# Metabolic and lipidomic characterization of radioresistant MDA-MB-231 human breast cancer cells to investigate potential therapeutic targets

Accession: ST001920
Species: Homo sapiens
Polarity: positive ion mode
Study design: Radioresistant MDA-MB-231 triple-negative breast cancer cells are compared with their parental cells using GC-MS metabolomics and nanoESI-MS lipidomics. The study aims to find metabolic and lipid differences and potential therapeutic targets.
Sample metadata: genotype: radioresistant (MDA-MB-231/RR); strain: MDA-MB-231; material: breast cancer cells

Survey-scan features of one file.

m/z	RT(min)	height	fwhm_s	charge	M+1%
803.1	1.44	5.2e4	1	1	53
803.6	1.44	2.9e4	1	-	-
761.4	1.47	3.0e4	3	1	57
760.9	1.84	4.9e4	2	1	49
1011.8	1.85	1.2e5	3	-	-
803.7	1.85	5.6e4	2	1	56
787.8	1.85	5.2e4	2	1	55
801.7	1.85	4.4e4	2	-	-
819.6	1.85	3.5e4	1	1	62
1010.0	1.85	3.5e4	2	1	93
1012.8	1.85	1.3e5	2	1	68
789.4	1.85	2.9e4	2	-	-
805.3	1.85	2.7e4	3	1	74
760.6	1.88	3.6e4	4	1	45
801.3	1.88	3.6e4	4	-	-
802.3	1.88	3.4e4	4	-	-
819.0	1.88	3.3e4	4	-	-
787.1	1.88	2.9e4	4	1	59
1011.5	1.92	6.6e4	1	1	56
1012.0	1.92	3.1e4	1	1	13
